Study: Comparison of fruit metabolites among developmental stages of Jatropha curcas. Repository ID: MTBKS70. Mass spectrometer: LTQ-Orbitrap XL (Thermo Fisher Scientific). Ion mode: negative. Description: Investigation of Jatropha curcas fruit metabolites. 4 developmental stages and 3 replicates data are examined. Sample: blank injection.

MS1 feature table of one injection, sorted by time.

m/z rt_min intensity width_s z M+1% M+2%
165.954 48.51 3.8e4 48 - - -
467.213 48.51 3.3e4 9 - - -
466.301 48.54 6.1e4 55 - - -
1176.773 48.54 5.3e4 46 - - -
690.577 48.54 4.6e4 20 - - -
828.443 48.54 3.8e4 14 - - -
763.603 48.54 3.6e4 27 - - -
700.209 48.57 4.1e4 12 - - -
942.465 48.57 4.0e4 16 - - -
389.235 48.57 3.9e4 89 - - -
518.257 48.60 6.1e4 21 - - -
1032.573 48.60 4.8e4 29 - - -
577.014 48.60 4.7e4 18 - - -
576.990 48.60 3.8e4 29 - - -
286.949 48.60 3.5e4 30 - - -
188.680 48.60 3.4e4 39 - - -
833.389 48.60 3.1e4 23 - - -
390.275 48.60 3.1e4 16 - - -
520.260 48.63 5.5e4 46 - - -
471.264 48.63 5.1e4 69 - - -
315.253 48.63 4.6e4 46 - - -
1326.042 48.63 3.6e4 41 - - -
197.899 48.63 3.3e4 45 - - -
728.342 48.65 5.0e4 29 - - -
354.203 48.65 4.7e4 11 - - -
827.581 48.65 3.5e4 30 - - -
665.447 48.68 4.6e4 29 - - -
653.295 48.68 4.3e4 66 - - -
661.399 48.68 3.6e4 41 - - -
469.293 48.68 3.5e4 23 - - -
241.180 48.68 2.9e4 11 - - -
1062.620 48.71 3.1e4 34 - - -
661.328 48.71 3.0e4 11 - - -
576.950 48.74 5.8e4 14 - - -
761.471 48.74 4.0e4 16 - - -
796.471 48.74 3.7e4 9 - - -
521.330 48.74 3.2e4 14 - - -
1405.943 48.77 5.0e4 50 - - -
220.966 48.77 4.8e4 68 - - -
576.812 48.77 3.2e4 7 - - -
264.967 48.80 4.1e4 29 - - -
198.951 48.80 4.0e4 60 - - -
725.560 48.80 3.9e4 14 - - -
381.240 48.80 3.5e4 21 - - -
304.102 48.80 2.9e4 14 - - -
795.478 48.83 6.7e4 50 - - -
953.746 48.83 4.5e4 46 1 71 -
1100.681 48.83 3.4e4 34 - - -
465.269 48.83 3.2e4 18 - - -
467.213 48.83 2.9e4 25 - - -
1305.951 48.86 5.5e4 62 - - -
802.532 48.86 4.7e4 27 - - -
384.078 48.86 4.5e4 41 - - -
964.504 48.86 4.4e4 46 - - -
422.229 48.86 4.0e4 11 - - -
415.210 48.86 3.5e4 29 - - -
698.296 48.86 3.2e4 9 - - -
707.530 48.89 4.5e4 27 - - -
788.439 48.89 4.0e4 27 - - -
1182.438 48.89 3.6e4 16 - - -
577.329 48.89 3.2e4 14 - - -
1102.754 48.92 6.1e4 37 - - -
832.385 48.95 5.2e4 96 - - -
577.016 48.95 4.4e4 25 - - -
1177.773 48.95 4.0e4 11 - - -
943.311 48.95 3.8e4 25 - - -
761.309 48.95 3.6e4 13 - - -
742.505 48.95 3.3e4 11 - - -
892.314 48.95 3.0e4 14 - - -
577.175 48.95 2.8e4 14 - - -
528.292 48.98 5.9e4 151 - - -
577.075 48.98 5.0e4 81 - - -
710.386 48.98 4.8e4 32 - - -
1033.577 48.98 3.2e4 21 - - -
702.255 49.01 6.6e4 48 - - -
1060.754 49.01 4.7e4 30 - - -
577.143 49.01 4.5e4 23 - - -
165.954 49.01 4.4e4 21 - - -
682.337 49.01 4.3e4 25 - - -
913.805 49.04 7.0e4 21 - - -
576.929 49.04 4.1e4 21 - - -
799.533 49.04 4.0e4 14 - - -
519.317 49.07 5.2e4 41 - - -
286.949 49.07 3.7e4 34 - - -
130.992 49.07 3.5e4 53 - - -
1158.808 49.10 4.5e4 50 - - -
738.506 49.10 4.3e4 27 - - -
537.345 49.10 3.7e4 68 - - -
304.098 49.10 3.7e4 14 - - -
534.126 49.10 3.0e4 11 - - -
681.552 49.13 6.1e4 25 - - -
1154.776 49.13 6.1e4 156 - - -
914.809 49.13 5.4e4 18 - - -
1451.795 49.13 4.5e4 47 - - -
451.290 49.13 4.4e4 55 - - -
509.278 49.16 6.8e4 80 - - -
577.052 49.16 6.7e4 18 - - -
350.109 49.16 6.6e4 55 - - -
965.433 49.16 5.4e4 55 - - -
490.128 49.16 4.4e4 18 - - -
827.451 49.16 4.3e4 9 - - -
793.458 49.16 3.1e4 16 - - -
844.533 49.16 3.0e4 20 - - -
720.442 49.19 6.1e4 57 - - -
576.965 49.19 5.6e4 18 - - -
552.257 49.19 5.0e4 97 - - -
809.481 49.19 4.9e4 36 - - -
384.078 49.19 3.9e4 21 - - -
1032.574 49.19 3.6e4 52 - - -
1035.843 49.19 3.6e4 14 - - -
313.164 49.22 3.8e4 16 - - -
389.237 49.22 3.1e4 13 - - -
553.250 49.22 2.9e4 20 - - -
1205.958 49.25 6.4e4 27 - - -
577.087 49.25 4.6e4 9 - - -
927.283 49.28 5.4e4 27 - - -
279.163 49.28 5.1e4 12 - - -
521.255 49.28 4.8e4 29 - - -
1139.501 49.28 4.7e4 13 - - -
1081.764 49.28 4.7e4 79 - - -
939.555 49.28 3.9e4 32 - - -
198.951 49.31 6.7e4 16 - - -
218.958 49.31 4.6e4 32 - - -
700.210 49.31 4.1e4 16 - - -
1085.819 49.31 3.5e4 20 - - -
715.571 49.31 3.3e4 14 - - -
869.448 49.34 4.1e4 39 - - -
761.307 49.34 3.6e4 27 - - -
1327.046 49.37 5.2e4 66 - - -
577.006 49.37 4.2e4 13 - - -
693.379 49.37 4.0e4 29 - - -
759.387 49.37 3.1e4 23 - - -
529.286 49.37 3.0e4 16 - - -
285.243 49.40 6.0e4 14 - - -
576.939 49.40 5.4e4 18 - - -
742.504 49.40 4.8e4 41 - - -
1099.677 49.40 4.6e4 36 - - -
576.957 49.40 4.3e4 16 - - -
471.264 49.43 4.3e4 27 - - -
469.293 49.43 4.3e4 25 - - -
754.393 49.43 3.1e4 16 - - -
577.117 49.46 4.9e4 27 - - -
381.240 49.46 4.6e4 25 - - -
1060.753 49.46 4.5e4 29 - - -
577.062 49.46 3.9e4 14 - - -
297.152 49.46 3.5e4 16 - - -
1305.951 49.49 5.7e4 64 - - -
407.251 49.49 5.5e4 61 - - -
577.045 49.49 4.9e4 14 - - -
1326.044 49.49 4.0e4 36 - - -
315.253 49.49 3.5e4 48 - - -
994.684 49.49 3.0e4 29 - - -
537.291 49.49 3.0e4 13 - - -
760.376 49.52 5.4e4 36 - - -
542.157 49.52 5.1e4 47 - - -
532.129 49.52 4.9e4 29 - - -
809.481 49.52 4.2e4 39 - - -
492.125 49.52 3.8e4 18 - - -
715.221 49.52 3.7e4 57 - - -
1111.819 49.52 3.6e4 36 - - -
444.922 49.52 3.2e4 23 - - -
577.175 49.55 4.3e4 16 - - -
1035.838 49.55 3.6e4 16 - - -
836.476 49.58 5.8e4 66 1 49 -
467.212 49.58 5.5e4 13 - - -
577.315 49.58 3.7e4 7 - - -
754.422 49.58 3.3e4 13 - - -
514.305 49.61 5.9e4 9 - - -
1093.741 49.61 5.5e4 48 - - -
439.934 49.61 4.1e4 23 - - -
577.197 49.61 3.7e4 16 - - -
900.466 49.61 3.1e4 11 - - -
577.294 49.61 3.0e4 11 - - -
220.967 49.61 2.9e4 11 - - -
998.527 49.64 4.8e4 30 - - -
753.578 49.64 4.4e4 16 - - -
791.598 49.64 3.7e4 111 - - -
939.554 49.64 3.6e4 13 - - -
515.280 49.64 3.6e4 11 - - -
116.928 49.64 3.4e4 21 - - -
455.278 49.67 6.5e4 105 - - -
869.448 49.67 5.6e4 13 - - -
577.186 49.67 4.7e4 16 - - -
828.442 49.67 4.5e4 30 - - -
297.243 49.67 4.3e4 45 - - -
1127.463 49.67 3.6e4 16 - - -
789.608 49.67 3.3e4 13 - - -
601.342 49.67 3.2e4 47 - - -
1388.083 49.67 3.0e4 13 - - -
198.953 49.70 6.9e4 32 - - -
489.245 49.70 5.7e4 220 - - -
507.189 49.70 3.5e4 20 - - -
577.246 49.70 3.3e4 11 - - -
520.317 49.70 3.1e4 16 - - -
698.296 49.70 2.9e4 21 - - -
577.051 49.73 4.9e4 30 - - -
285.243 49.73 4.3e4 18 - - -
577.134 49.73 3.4e4 20 - - -
481.283 49.73 3.4e4 30 - - -
964.504 49.73 3.4e4 11 - - -
